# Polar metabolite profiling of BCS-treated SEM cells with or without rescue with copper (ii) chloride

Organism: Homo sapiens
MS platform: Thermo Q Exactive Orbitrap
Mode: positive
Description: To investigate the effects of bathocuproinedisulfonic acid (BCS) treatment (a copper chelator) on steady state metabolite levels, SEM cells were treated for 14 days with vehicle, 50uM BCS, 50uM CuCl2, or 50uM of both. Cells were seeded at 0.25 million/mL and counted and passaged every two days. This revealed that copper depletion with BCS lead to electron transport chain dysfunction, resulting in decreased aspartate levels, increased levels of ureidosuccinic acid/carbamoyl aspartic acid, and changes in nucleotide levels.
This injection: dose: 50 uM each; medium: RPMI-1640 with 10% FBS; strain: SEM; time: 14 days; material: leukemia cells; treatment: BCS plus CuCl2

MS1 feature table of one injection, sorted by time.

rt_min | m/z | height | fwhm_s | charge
7.58 | 98.078 | 8.6e4 | 7 | -
7.58 | 126.073 | 8.3e4 | 10 | -
7.58 | 101.071 | 7.1e4 | 28 | -
7.58 | 169.122 | 6.9e4 | 39 | -
7.58 | 421.321 | 6.9e4 | 18 | -
7.58 | 94.065 | 6.4e4 | 31 | -
7.60 | 219.097 | 8.0e5 | 19 | 1
7.60 | 212.102 | 7.1e5 | 15 | 1
7.60 | 141.066 | 4.7e5 | 19 | -
7.60 | 153.066 | 4.2e5 | 13 | -
7.60 | 125.071 | 2.8e5 | 90 | -
7.60 | 229.154 | 2.2e5 | 16 | -
7.60 | 146.081 | 2.2e5 | 30 | -
7.60 | 445.381 | 1.6e5 | 117 | -
7.60 | 304.085 | 1.1e5 | 16 | -
7.60 | 370.166 | 1.1e5 | 52 | -
7.60 | 412.388 | 8.4e4 | 22 | -
7.60 | 109.101 | 7.5e4 | 18 | -
7.60 | 200.103 | 7.4e4 | 34 | -
7.60 | 114.072 | 6.6e4 | 9 | -
7.60 | 456.916 | 6.4e4 | 12 | -
7.60 | 448.231 | 6.2e4 | 28 | -
7.63 | 428.091 | 1.4e5 | 12 | -
7.63 | 201.051 | 1.0e5 | 15 | -
7.63 | 506.171 | 7.2e4 | 9 | -
7.65 | 208.169 | 7.9e4 | 21 | -
7.65 | 327.077 | 6.5e4 | 27 | -
7.68 | 786.158 | 2.7e5 | 12 | 1
7.70 | 198.185 | 8.8e4 | 56 | -
7.70 | 215.175 | 6.5e4 | 7 | -
7.73 | 449.336 | 1.4e5 | 133 | -
7.73 | 332.097 | 1.0e5 | 30 | -
7.73 | 133.061 | 8.2e4 | 21 | -
7.73 | 126.055 | 7.1e4 | 31 | -
7.73 | 186.113 | 6.2e4 | 18 | -
7.75 | 164.067 | 1.2e5 | 48 | -
7.75 | 151.050 | 1.1e5 | 24 | -
7.75 | 141.051 | 6.9e4 | 12 | -
7.78 | 261.108 | 4.6e5 | 24 | -
7.78 | 162.105 | 1.0e5 | 10 | -
7.78 | 200.165 | 8.3e4 | 50 | -
7.78 | 430.089 | 7.8e4 | 9 | -
7.78 | 345.164 | 6.6e4 | 6 | -
7.78 | 198.124 | 6.3e4 | 9 | -
7.80 | 156.029 | 5.5e5 | 12 | -
7.80 | 177.160 | 4.0e5 | 33 | -
7.80 | 89.034 | 2.5e5 | 13 | -
7.80 | 130.123 | 2.2e5 | 56 | -
7.80 | 123.040 | 1.6e5 | 43 | -
7.80 | 222.133 | 1.5e5 | 10 | -
7.80 | 213.160 | 1.4e5 | 153 | -
7.80 | 161.092 | 1.2e5 | 19 | -
7.80 | 226.071 | 9.6e4 | 22 | -
7.80 | 581.008 | 7.4e4 | 6 | -
7.80 | 235.080 | 7.2e4 | 43 | -
7.80 | 231.061 | 7.0e4 | 25 | -
7.83 | 533.983 | 3.4e5 | 10 | 1
7.83 | 338.044 | 1.3e5 | 9 | -
7.83 | 359.012 | 1.1e5 | 33 | -
7.83 | 273.058 | 7.3e4 | 13 | -
7.83 | 261.058 | 6.7e4 | 18 | -
7.83 | 221.085 | 6.7e4 | 13 | -
7.85 | 201.087 | 8.3e5 | 12 | -
7.85 | 134.081 | 1.9e5 | 24 | -
7.85 | 342.102 | 9.6e4 | 25 | -
7.85 | 251.988 | 8.7e4 | 25 | -
7.85 | 343.232 | 8.2e4 | 12 | -
7.85 | 205.028 | 8.0e4 | 22 | -
7.85 | 555.961 | 6.7e4 | 7 | -
7.88 | 144.102 | 3.2e5 | 16 | -
7.88 | 318.128 | 2.0e5 | 10 | -
7.88 | 230.113 | 1.9e5 | 18 | -
7.88 | 176.128 | 9.8e4 | 21 | -
7.88 | 165.066 | 6.4e4 | 13 | -
7.90 | 213.087 | 5.8e5 | 12 | -
7.93 | 173.092 | 7.6e5 | 13 | -
7.93 | 277.089 | 5.3e5 | 13 | -
7.93 | 229.082 | 4.8e5 | 30 | -
7.93 | 391.086 | 1.4e5 | 16 | -
7.93 | 168.138 | 1.1e5 | 59 | -
7.93 | 202.082 | 8.2e4 | 10 | -
7.93 | 248.124 | 6.3e4 | 12 | -
7.98 | 297.057 | 1.9e5 | 13 | -
7.98 | 209.003 | 1.9e5 | 15 | -
7.98 | 380.147 | 1.6e5 | 10 | -
7.98 | 413.068 | 6.9e4 | 13 | -
7.98 | 226.159 | 6.2e4 | 16 | -
8.00 | 249.108 | 8.1e5 | 13 | 1
8.00 | 257.066 | 3.9e5 | 12 | -
8.00 | 329.060 | 2.9e5 | 9 | -
8.00 | 351.042 | 2.0e5 | 9 | -
8.00 | 394.133 | 1.2e5 | 10 | -
8.00 | 198.149 | 9.3e4 | 50 | -
8.00 | 250.988 | 8.0e4 | 36 | -
8.00 | 373.074 | 6.6e4 | 13 | -
8.03 | 117.113 | 3.7e5 | 10 | -
8.03 | 244.129 | 2.9e5 | 13 | -
8.03 | 156.102 | 1.8e5 | 25 | -
8.03 | 597.970 | 1.1e5 | 10 | -
8.03 | 422.031 | 1.1e5 | 7 | -
8.03 | 123.092 | 9.2e4 | 46 | -
8.03 | 129.147 | 8.9e4 | 42 | -
8.03 | 232.100 | 8.1e4 | 7 | -
8.05 | 194.117 | 3.5e5 | 204 | -
8.08 | 170.129 | 7.8e5 | 21 | -
8.08 | 144.138 | 4.3e5 | 56 | -
8.08 | 361.053 | 2.7e5 | 7 | -
8.08 | 215.102 | 1.9e5 | 18 | -
8.08 | 306.074 | 1.9e5 | 12 | -
8.08 | 356.098 | 1.4e5 | 6 | -
8.08 | 161.107 | 1.3e5 | 27 | -
8.08 | 128.107 | 1.1e5 | 62 | -
8.08 | 283.092 | 1.0e5 | 9 | -
8.08 | 289.103 | 9.1e4 | 15 | -
8.08 | 202.119 | 8.8e4 | 42 | -
8.08 | 299.086 | 7.3e4 | 12 | -
8.08 | 222.112 | 6.4e4 | 9 | -
8.10 | 129.102 | 7.7e5 | 90 | -
8.10 | 148.097 | 4.2e5 | 13 | -
8.10 | 225.048 | 3.2e5 | 13 | -
8.10 | 174.076 | 2.8e5 | 38 | -
8.10 | 205.082 | 2.6e5 | 27 | -
8.10 | 159.186 | 2.6e5 | 53 | -
8.10 | 130.086 | 2.3e5 | 21 | -
8.10 | 530.115 | 2.1e5 | 7 | -
8.10 | 211.019 | 2.0e5 | 9 | -
8.10 | 171.064 | 2.0e5 | 9 | -
8.10 | 74.023 | 2.0e5 | 9 | -
8.10 | 243.097 | 9.9e4 | 18 | -
8.10 | 159.040 | 9.4e4 | 9 | -
8.10 | 477.367 | 8.2e4 | 46 | -
8.13 | 532.131 | 4.6e5 | 7 | -
8.13 | 154.044 | 4.5e5 | 12 | -
8.13 | 363.069 | 4.4e5 | 10 | -
8.13 | 306.014 | 3.0e5 | 12 | -
8.13 | 358.113 | 2.1e5 | 7 | -
8.13 | 216.050 | 2.0e5 | 9 | -
8.13 | 331.043 | 1.9e5 | 13 | -
8.13 | 174.063 | 1.5e5 | 7 | -
8.13 | 290.268 | 1.4e5 | 77 | -
8.13 | 351.027 | 1.4e5 | 10 | -
8.13 | 204.063 | 1.3e5 | 7 | -
8.13 | 274.092 | 1.3e5 | 13 | -
8.13 | 308.012 | 1.3e5 | 9 | -
8.13 | 237.196 | 1.3e5 | 50 | -
8.13 | 173.165 | 1.3e5 | 12 | -
8.13 | 434.333 | 1.1e5 | 105 | -
8.13 | 379.029 | 9.9e4 | 18 | -
8.15 | 163.071 | 8.2e5 | 12 | -
8.15 | 84.044 | 6.5e5 | 22 | -
8.15 | 303.081 | 6.2e5 | 9 | -
8.15 | 139.050 | 5.6e5 | 16 | -
8.15 | 328.103 | 4.8e5 | 13 | -
8.15 | 382.069 | 2.8e5 | 10 | -
8.15 | 501.124 | 2.7e5 | 7 | -
8.15 | 121.040 | 2.7e5 | 12 | -
8.15 | 123.055 | 2.7e5 | 21 | -
8.15 | 332.062 | 2.6e5 | 7 | -
8.15 | 403.136 | 2.5e5 | 21 | -
8.15 | 366.082 | 2.2e5 | 10 | -
8.15 | 500.105 | 1.6e5 | 9 | -
8.15 | 355.040 | 1.5e5 | 9 | -
8.15 | 211.071 | 1.2e5 | 12 | -
8.15 | 760.577 | 1.2e5 | 33 | -
8.15 | 334.112 | 1.1e5 | 25 | -
8.15 | 204.044 | 8.3e4 | 9 | -
8.17 | 183.040 | 3.9e5 | 12 | -
8.17 | 349.032 | 2.8e5 | 9 | -
8.17 | 366.114 | 2.8e5 | 10 | -
8.17 | 305.110 | 1.6e5 | 6 | -
8.20 | 203.102 | 4.0e5 | 21 | -
8.20 | 186.076 | 3.9e5 | 13 | -
8.20 | 140.071 | 2.4e5 | 7 | -
8.20 | 471.112 | 2.2e5 | 6 | -
8.20 | 325.030 | 2.2e5 | 6 | -
8.20 | 302.052 | 2.1e5 | 7 | -
8.20 | 446.149 | 1.7e5 | 10 | -
8.20 | 227.066 | 1.6e5 | 22 | -
8.20 | 126.055 | 1.3e5 | 19 | -
8.22 | 173.021 | 4.8e5 | 12 | -
8.22 | 227.102 | 4.5e5 | 13 | -
8.22 | 160.060 | 4.2e5 | 16 | -
8.22 | 245.113 | 3.6e5 | 15 | -
8.22 | 285.013 | 3.4e5 | 9 | -
8.22 | 297.097 | 3.4e5 | 9 | -
8.22 | 98.984 | 2.5e5 | 9 | -
8.22 | 518.152 | 2.0e5 | 7 | -
8.22 | 413.061 | 2.0e5 | 6 | -
8.22 | 350.107 | 1.9e5 | 15 | -
8.22 | 175.071 | 1.7e5 | 13 | -
8.22 | 305.097 | 1.5e5 | 19 | -
8.22 | 194.102 | 1.5e5 | 27 | -
8.25 | 178.071 | 5.0e5 | 21 | -
8.25 | 192.043 | 4.8e5 | 12 | -
8.25 | 344.089 | 3.9e5 | 10 | -
8.25 | 721.050 | 3.9e5 | 12 | -
8.25 | 235.092 | 3.7e5 | 18 | -
8.25 | 327.108 | 2.8e5 | 9 | -
8.25 | 349.090 | 2.8e5 | 6 | -
8.25 | 660.060 | 2.6e5 | 7 | -
